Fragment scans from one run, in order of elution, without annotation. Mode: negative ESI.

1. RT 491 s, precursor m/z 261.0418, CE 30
mz,intensity
130.0167,100
131.0123,57
218.0310,27
129.0199,25
217.0358,17
243.0309,11
261.0436,10
244.0290,10
219.0262,3
216.0378,3

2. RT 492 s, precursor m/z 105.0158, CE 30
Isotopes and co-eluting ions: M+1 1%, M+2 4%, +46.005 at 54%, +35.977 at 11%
mz,intensity
71.2553,100
105.0179,48
76.7655,41
55.5764,40
87.0892,38

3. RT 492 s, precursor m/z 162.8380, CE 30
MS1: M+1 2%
mz,intensity
162.8380,100
118.9919,26
142.9911,7
92.9947,4
87.0244,2
56.9945,2
101.0036,2

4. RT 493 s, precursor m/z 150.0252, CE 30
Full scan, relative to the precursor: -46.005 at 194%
mz,intensity
105.0159,100
104.0196,53
131.0123,9
71.9130,8
130.0153,8
122.9514,5
118.9882,4

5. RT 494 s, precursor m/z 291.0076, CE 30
mz,intensity
186.9971,100
207.0045,48
130.0167,25
131.0123,24
166.9918,18
145.0285,12
227.0114,8
218.0311,8
244.0258,8
210.9819,7
217.0330,7
230.9884,7
262.0387,7
129.0185,6

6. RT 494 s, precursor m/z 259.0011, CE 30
mz,intensity
129.0197,100
174.9973,96
130.0167,69
154.9915,57
195.0041,26
216.0380,25
128.0235,18
242.0349,17
217.0330,13
146.9373,12
131.0123,8
198.9825,8
218.9870,7
215.0422,5

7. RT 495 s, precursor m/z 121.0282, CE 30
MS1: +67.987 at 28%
mz,intensity
121.0280,100
71.1106,9
85.5631,4
58.7135,4
74.6624,4
78.9534,4
68.3043,4
89.5748,4
97.3462,3

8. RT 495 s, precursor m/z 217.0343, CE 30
mz,intensity
217.0330,100
86.0086,6
87.0052,5
112.9837,3
200.0195,3
152.9960,3
199.0224,2
172.0275,2
111.0064,2
131.0123,1
130.0167,1
83.0488,1
197.0033,1

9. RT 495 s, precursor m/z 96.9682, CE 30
mz,intensity
78.9575,100
79.9558,6

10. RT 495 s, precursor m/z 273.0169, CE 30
mz,intensity
169.0073,100
59.0125,32
189.0142,29
213.0757,23
232.9858,18
129.0199,18
209.0191,17
130.0167,17
92.9947,16
164.9958,13
192.9900,12
180.9900,12
87.0075,12
190.9941,10

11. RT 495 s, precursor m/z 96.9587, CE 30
mz,intensity
96.9584,100
78.9574,65
79.9556,4

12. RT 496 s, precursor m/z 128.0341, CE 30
mz,intensity
128.0345,100
60.0763,25
109.4141,23
122.3087,22
94.1642,20

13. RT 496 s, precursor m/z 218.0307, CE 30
mz,intensity
218.0311,100
87.0051,6
112.9837,4
86.0091,3
173.0249,2
200.0195,2
68.9943,1
172.0275,1
135.0057,1
131.0123,1
201.0160,1
198.9825,1
152.9960,1
144.0314,1

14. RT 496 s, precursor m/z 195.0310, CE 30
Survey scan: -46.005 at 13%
mz,intensity
130.9910,100
160.8404,16
154.9916,15
89.0042,15
180.9992,14
174.9996,11
193.0154,9
116.9994,7
190.9991,6
131.9950,5
61.0087,5
149.9826,5
177.0150,5
170.2059,5

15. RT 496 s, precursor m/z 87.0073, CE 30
mz,intensity
87.0075,100
84.9843,34

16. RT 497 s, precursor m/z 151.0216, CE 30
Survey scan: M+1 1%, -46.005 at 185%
mz,intensity
105.0159,100
104.0197,22
130.9924,12
72.0869,5

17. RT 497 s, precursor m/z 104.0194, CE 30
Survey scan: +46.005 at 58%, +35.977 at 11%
mz,intensity
70.8797,100
97.7172,42
81.6622,34
73.3920,31
84.7485,30

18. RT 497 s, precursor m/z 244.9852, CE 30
mz,intensity
180.9875,100
204.9910,9
115.0202,9
224.9972,9
216.0387,6
87.0075,6
114.0229,5
181.9919,4
152.9960,4
218.0311,3
201.1133,3
59.0125,3
185.0789,3

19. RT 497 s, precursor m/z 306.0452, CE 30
mz,intensity
175.0192,100
174.0242,84
288.0337,60
131.0126,20
262.0382,18
289.0340,17
287.0397,17
244.0258,13
130.0167,12
173.0270,11
245.0231,10
181.0085,8
218.0311,7
220.9862,7

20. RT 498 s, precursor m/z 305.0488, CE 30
mz,intensity
174.0242,100
287.0394,58
175.0192,50
288.0338,42
173.0270,41
262.0387,18
286.0413,16
131.0123,13
130.0167,13
181.0085,12
220.9831,12
201.0133,10
244.0294,9
243.0309,9

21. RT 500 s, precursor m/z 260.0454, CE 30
mz,intensity
130.0166,100
129.0198,71
131.0122,30
217.0330,28
243.0297,14
174.9973,11
260.0467,10
218.0313,10
216.0378,10
242.0345,9
128.0237,7
154.9914,7
94.9938,2
59.0125,2

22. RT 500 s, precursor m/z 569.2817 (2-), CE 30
mz,intensity
706.3228,100
542.7572,90
379.1969,75
396.2240,53
352.6562,49
550.9051,40
173.1048,31
361.6632,30
440.2663,28
325.1887,25
551.7646,25
543.2589,24
707.3214,21
551.2732,20

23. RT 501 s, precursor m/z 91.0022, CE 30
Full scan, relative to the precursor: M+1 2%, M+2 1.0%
mz,intensity
80.5709,100

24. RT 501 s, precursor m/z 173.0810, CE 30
mz,intensity
173.0810,100
111.0797,91
129.0907,14
152.9960,6
128.8768,3
112.0836,3
132.9902,3
155.0337,3
87.0075,3
83.0488,3

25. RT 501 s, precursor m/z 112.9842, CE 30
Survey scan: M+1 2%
mz,intensity
68.9943,100
112.9837,4
71.5173,2

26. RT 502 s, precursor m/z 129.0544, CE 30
mz,intensity
88.5369,100
54.6750,96

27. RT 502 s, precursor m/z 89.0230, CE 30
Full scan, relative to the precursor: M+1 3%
mz,intensity
89.0233,100
71.0680,6
59.0121,4
60.9916,3

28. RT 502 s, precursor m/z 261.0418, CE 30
mz,intensity
130.0167,100
131.0123,63
129.0199,27
218.0310,27
217.0358,17
261.0434,11
243.0307,10
244.0255,9
219.0266,3
216.0385,3

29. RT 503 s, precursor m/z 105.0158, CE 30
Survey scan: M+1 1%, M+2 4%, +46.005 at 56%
mz,intensity
72.0579,100
88.4927,95
54.9889,93
51.1654,90
86.0600,88
58.3491,83
75.5308,81
51.5866,76

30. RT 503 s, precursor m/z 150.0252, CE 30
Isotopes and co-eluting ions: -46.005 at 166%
mz,intensity
105.0159,100
104.0198,63
130.9924,14
78.9987,9
81.0691,5
121.0281,5
89.9183,4

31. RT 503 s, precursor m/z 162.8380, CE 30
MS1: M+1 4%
mz,intensity
162.8380,100
118.9908,34
142.9911,10
92.9939,4
131.0123,3
54.9166,3

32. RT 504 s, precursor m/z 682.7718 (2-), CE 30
mz,intensity
255.1106,100
455.2072,75
684.2748,72
96.0074,58
131.0452,47
179.0815,44
569.2454,36
114.0184,34
227.0498,33
113.0340,29
483.1669,24
469.6946,19
685.2791,18
158.0919,17

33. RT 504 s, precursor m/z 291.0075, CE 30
mz,intensity
186.9971,100
207.0045,43
130.0168,21
131.0122,21
166.9918,14
210.9819,11
218.0311,11
145.0285,10
217.0360,8
129.0199,8
230.9884,7
250.9944,6
227.0114,6
204.9910,5

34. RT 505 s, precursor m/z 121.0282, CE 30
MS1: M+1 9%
mz,intensity
121.0282,100
71.4250,5
104.4354,3
87.0067,3
85.0058,3
71.3209,3

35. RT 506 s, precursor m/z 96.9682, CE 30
mz,intensity
78.9574,100
79.9556,6

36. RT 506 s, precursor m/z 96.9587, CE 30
mz,intensity
96.9584,100
78.9574,62
79.9557,3

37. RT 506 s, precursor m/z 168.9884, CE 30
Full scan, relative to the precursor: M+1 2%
mz,intensity
168.9888,100
125.0588,7
149.0013,5
128.9949,5
53.0498,5
50.9584,4

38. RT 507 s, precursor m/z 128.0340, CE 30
mz,intensity
128.0343,100
70.6048,85
103.4115,20
90.8581,19
118.0118,18
111.8554,18

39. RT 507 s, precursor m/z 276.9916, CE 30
mz,intensity
192.9898,100
131.0123,77
145.0283,38
130.0164,26
233.0432,13
232.0476,11
144.0314,9
212.9960,8
146.0109,6
147.0083,6
259.0392,6
258.0455,3
269.2744,3
198.8228,3

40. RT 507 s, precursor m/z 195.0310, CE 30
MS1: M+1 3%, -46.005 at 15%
mz,intensity
130.9910,100
89.0034,17
160.8423,17
154.9916,17
174.9974,11
61.0087,10
148.9824,9
193.0154,8
116.9982,7
92.9276,6
71.9460,5
174.0222,5
86.9252,4
80.9212,4

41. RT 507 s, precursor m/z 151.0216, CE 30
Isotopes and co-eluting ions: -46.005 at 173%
mz,intensity
105.0157,100
104.0195,18
130.9924,13
107.0497,3
53.9116,3

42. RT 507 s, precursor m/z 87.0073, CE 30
mz,intensity
87.0075,100
72.9308,46
60.1828,36
57.1045,35
80.2460,35

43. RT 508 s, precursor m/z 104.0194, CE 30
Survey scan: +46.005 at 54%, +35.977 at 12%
mz,intensity
70.4257,100
58.2920,32
72.0509,25
69.8059,23

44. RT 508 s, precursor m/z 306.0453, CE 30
mz,intensity
175.0192,100
174.0242,92
288.0338,63
131.0126,22
287.0386,20
289.0304,20
173.0270,14
130.0167,13
244.0258,11
262.0387,10
154.9916,7
245.0231,7
263.0353,6
220.9831,6

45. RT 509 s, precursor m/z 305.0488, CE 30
mz,intensity
174.0223,100
288.0340,53
287.0391,52
175.0194,49
173.0271,44
130.0152,17
220.9831,15
262.0387,14
181.0085,14
261.0398,13
131.0123,12
286.0413,12
244.0258,11
154.9916,7

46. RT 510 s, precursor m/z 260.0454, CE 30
mz,intensity
130.0154,100
129.0199,64
131.0124,27
217.0330,27
243.0312,14
218.0312,11
174.9977,10
216.0388,9
154.9916,9
260.0466,8
242.0348,7
128.0235,4
94.9930,2

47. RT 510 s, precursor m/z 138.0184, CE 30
mz,intensity
138.0192,100
108.0196,20
72.9355,11

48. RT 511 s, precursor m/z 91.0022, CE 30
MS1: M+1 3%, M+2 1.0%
mz,intensity
72.5049,100
56.4053,77
56.8251,77
88.4919,74
50.1275,71

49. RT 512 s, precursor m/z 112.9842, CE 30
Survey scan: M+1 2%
mz,intensity
68.9944,100
112.9837,6

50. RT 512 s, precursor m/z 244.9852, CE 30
mz,intensity
180.9878,100
115.0191,11
204.9882,9
224.9972,8
87.0075,7
216.0356,4
181.9919,4
59.0125,3
114.0229,3
183.1007,3
239.1326,2
83.9666,2

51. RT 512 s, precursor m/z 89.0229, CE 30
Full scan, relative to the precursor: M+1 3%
mz,intensity
89.0233,100
71.6586,3
71.0123,3
86.4521,2

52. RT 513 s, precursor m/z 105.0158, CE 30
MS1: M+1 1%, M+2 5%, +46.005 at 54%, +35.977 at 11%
mz,intensity
70.7175,100
105.0169,35
99.7645,34
84.6657,32
51.4656,31
79.3508,31
102.7820,29

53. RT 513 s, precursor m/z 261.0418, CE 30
mz,intensity
130.0167,100
131.0123,61
129.0199,27
218.0310,25
217.0329,17
261.0435,11
243.0312,10
244.0290,9
216.0381,3
219.0272,3

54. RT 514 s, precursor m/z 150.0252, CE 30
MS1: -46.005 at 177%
mz,intensity
105.0159,100
104.0196,52
70.9595,10
131.0123,10
130.0167,6
52.9942,3
63.0871,3

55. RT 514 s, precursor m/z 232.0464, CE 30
mz,intensity
232.0474,100
102.0034,20
101.0029,17
192.9900,14
115.9194,13
102.9998,11
99.9244,9
146.0812,8
187.8708,7
130.9910,7
212.9960,5
210.9993,5
116.9274,5
191.0116,4

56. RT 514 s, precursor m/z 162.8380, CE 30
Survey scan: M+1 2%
mz,intensity
162.8380,100
118.9919,30
142.9911,9
92.9939,4
161.0263,2
101.0036,2
121.9030,2

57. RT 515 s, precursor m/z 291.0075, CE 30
mz,intensity
186.9970,100
207.0043,49
130.0156,24
131.0125,23
166.9918,19
230.9884,12
227.0114,10
210.9819,9
145.0285,9
244.0258,8
217.0330,8
71.9136,8
129.0199,6
256.8857,6

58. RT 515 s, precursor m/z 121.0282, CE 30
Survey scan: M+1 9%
mz,intensity
121.0280,100
71.6736,9
101.0730,3
107.1065,3

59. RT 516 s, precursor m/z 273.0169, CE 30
mz,intensity
169.0075,100
189.0142,32
232.9858,25
208.9847,19
87.0075,18
130.0167,17
212.9990,16
252.9901,15
129.0199,15
255.1257,14
267.0584,12
143.0349,11
59.0125,11

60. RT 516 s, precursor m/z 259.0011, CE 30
mz,intensity
129.0199,100
174.9975,87
130.0167,74
154.9912,43
216.0381,28
195.0049,27
128.0235,17
217.0330,16
242.0349,12
146.9373,12
198.9825,9
215.0422,8
238.9924,6
258.9996,6

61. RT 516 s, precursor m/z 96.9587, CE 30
mz,intensity
96.9584,100
78.9574,67
79.9557,3

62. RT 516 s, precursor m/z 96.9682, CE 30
mz,intensity
78.9575,100
79.9557,8

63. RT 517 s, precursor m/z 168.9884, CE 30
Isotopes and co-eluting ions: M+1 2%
mz,intensity
168.9889,100
128.9949,11
149.0013,7
125.0601,6
72.9331,5

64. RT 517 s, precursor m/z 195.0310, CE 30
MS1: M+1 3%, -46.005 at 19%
mz,intensity
130.9910,100
174.9996,17
89.0042,16
160.8404,13
195.0302,11
154.9916,9
148.9824,8
193.0154,5
92.9276,5
190.9991,4
61.0087,4
69.9100,4

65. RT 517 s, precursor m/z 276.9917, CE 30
mz,intensity
192.9897,100
131.0122,62
145.0282,29
130.0165,23
233.0431,14
232.0476,10
212.9960,8
144.0331,6
259.0392,4
147.0066,3
146.0109,3
193.9933,3
244.0294,3
271.0475,3

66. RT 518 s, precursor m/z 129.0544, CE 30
mz,intensity
115.1584,100
98.2221,97

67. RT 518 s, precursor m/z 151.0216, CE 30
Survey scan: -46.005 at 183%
mz,intensity
105.0157,100
104.0195,18
130.9924,13
72.0881,4
140.1316,3
93.0918,3

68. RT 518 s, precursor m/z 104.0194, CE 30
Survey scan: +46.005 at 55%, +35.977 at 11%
mz,intensity
71.5362,100
89.9466,42

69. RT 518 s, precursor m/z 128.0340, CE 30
mz,intensity
128.0345,100
71.7248,44
112.0217,29
107.7380,29
104.6209,27
75.6156,25
71.8703,24

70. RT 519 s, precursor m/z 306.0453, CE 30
mz,intensity
175.0194,100
174.0223,84
288.0337,62
289.0323,27
287.0390,18
262.0383,17
131.0124,16
173.0270,13
130.0167,12
244.0294,10
220.9831,9
263.0353,7
245.0231,5
218.0311,4

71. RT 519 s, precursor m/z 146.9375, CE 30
mz,intensity
57.1835,100
71.8506,100
66.1118,90
63.0519,87

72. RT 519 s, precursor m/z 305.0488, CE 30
mz,intensity
174.0244,100
287.0396,56
175.0192,49
288.0336,49
173.0273,42
220.9831,16
286.0413,15
130.0153,15
181.0085,15
262.0387,12
154.9916,12
131.0123,10
261.0438,9
243.0273,8

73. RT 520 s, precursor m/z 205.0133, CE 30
mz,intensity
159.0084,100
158.0109,38
131.0123,22
130.0167,11
164.9957,6
175.0197,3
70.8802,2

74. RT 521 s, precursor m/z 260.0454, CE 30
mz,intensity
130.0167,100
129.0199,64
217.0327,31
131.0123,23
218.0313,11
243.0303,11
216.0385,10
260.0463,9
174.9974,9
242.0344,8
154.9914,8
128.0235,5
220.9831,3

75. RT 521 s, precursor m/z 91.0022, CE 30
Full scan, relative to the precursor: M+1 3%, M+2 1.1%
mz,intensity
59.7328,100
72.5032,96
66.1577,91
71.6011,82
56.0876,82

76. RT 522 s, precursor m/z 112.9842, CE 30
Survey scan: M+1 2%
mz,intensity
68.9943,100
112.9837,5

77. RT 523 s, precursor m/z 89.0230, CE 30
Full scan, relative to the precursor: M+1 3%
mz,intensity
89.0233,100
59.0125,4
60.9916,3
72.5776,3
57.8142,3
55.5316,3
51.4040,2
60.3292,2

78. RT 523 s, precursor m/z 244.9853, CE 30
mz,intensity
180.9879,100
204.9886,22
224.9972,11
115.0191,8
114.0229,6
87.0075,4
183.1031,4
72.9331,3
161.0204,3
218.0311,3
90.9996,3
115.9431,3
178.8929,3

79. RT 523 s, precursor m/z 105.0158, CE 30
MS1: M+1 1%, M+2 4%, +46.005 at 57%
mz,intensity
70.1211,100
83.6907,20
65.2035,20
53.5213,20
85.4626,20
73.7535,19
75.1611,19

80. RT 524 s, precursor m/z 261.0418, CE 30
mz,intensity
130.0167,100
131.0123,60
129.0199,26
218.0310,25
217.0330,18
243.0310,11
261.0436,11
244.0292,8
219.0263,3
216.0393,2

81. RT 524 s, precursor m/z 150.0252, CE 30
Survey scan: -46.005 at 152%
mz,intensity
105.0159,100
104.0197,67
130.9924,12
130.0167,9
78.9987,4
107.0497,4

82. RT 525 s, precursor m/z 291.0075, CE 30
mz,intensity
186.9969,100
207.0047,41
130.0154,17
131.0123,15
166.9918,14
227.0114,13
218.0311,7
244.0258,7
230.9884,7
210.9819,7
202.9930,6
145.0285,6
129.0199,5
245.0268,4

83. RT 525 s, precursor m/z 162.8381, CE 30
mz,intensity
162.8380,100
118.9907,32
142.9911,8
92.9939,4
131.0109,3
101.0036,2

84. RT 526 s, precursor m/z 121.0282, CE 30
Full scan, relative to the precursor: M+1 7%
mz,intensity
121.0282,100
71.9125,9
87.4417,4
53.7751,4

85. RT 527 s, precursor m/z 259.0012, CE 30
mz,intensity
129.0198,100
174.9973,97
130.0167,71
154.9916,49
216.0385,29
195.0038,26
128.0235,17
217.0360,15
242.0349,13
198.9825,13
146.9373,10
154.0950,7
215.0422,6
241.0380,6

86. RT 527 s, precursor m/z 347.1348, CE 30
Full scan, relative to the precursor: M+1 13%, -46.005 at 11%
mz,intensity
145.0500,100
219.0885,49
83.0487,31
347.1366,15
127.0385,13
101.0595,9
181.0616,5
220.0916,5
164.0709,5
146.0527,4
198.9984,3
72.9325,2
242.9878,2
144.0659,2

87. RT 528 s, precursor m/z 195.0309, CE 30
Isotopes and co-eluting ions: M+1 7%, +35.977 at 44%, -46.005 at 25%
mz,intensity
130.9909,100
174.9996,19
154.9916,16
160.8404,11
89.0042,10
195.0302,9
148.9841,7
177.0150,6
92.9284,5
72.0202,4

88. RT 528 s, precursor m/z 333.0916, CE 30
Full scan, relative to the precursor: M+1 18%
mz,intensity
255.1142,100
256.1182,8
149.0341,5
209.0019,5
171.0579,5
229.0066,4
289.0334,4
211.1244,4
315.0267,4
137.0705,4
314.0320,3
188.9970,3
288.0340,3

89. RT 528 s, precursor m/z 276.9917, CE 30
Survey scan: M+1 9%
mz,intensity
192.9900,100
131.0123,65
145.0285,28
130.0154,20
233.0432,9
144.0314,9
232.0476,9
146.0125,4
212.9960,4
193.9907,4
147.0066,3
259.0392,2
258.0416,2
183.0044,2

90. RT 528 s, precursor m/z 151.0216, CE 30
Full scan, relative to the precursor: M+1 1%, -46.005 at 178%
mz,intensity
105.0157,100
104.0200,17
130.9924,9
122.9514,4
130.0153,4
64.8831,3
70.0844,3

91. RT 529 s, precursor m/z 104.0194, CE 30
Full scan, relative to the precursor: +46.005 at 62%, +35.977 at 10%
mz,intensity
70.4279,100
67.8037,34
81.0761,33
60.3951,32
84.0732,32
94.2127,30

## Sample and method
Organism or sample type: Homo sapiens
Mass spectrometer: Agilent 6545 QTOF
Study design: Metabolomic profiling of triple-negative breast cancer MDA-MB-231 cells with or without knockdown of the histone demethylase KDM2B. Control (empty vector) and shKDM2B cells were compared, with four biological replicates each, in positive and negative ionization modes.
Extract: 80% methanol
Material: breast cancer cells
Strain: MDA-MB-231
Genotype: control (empty vector)
Run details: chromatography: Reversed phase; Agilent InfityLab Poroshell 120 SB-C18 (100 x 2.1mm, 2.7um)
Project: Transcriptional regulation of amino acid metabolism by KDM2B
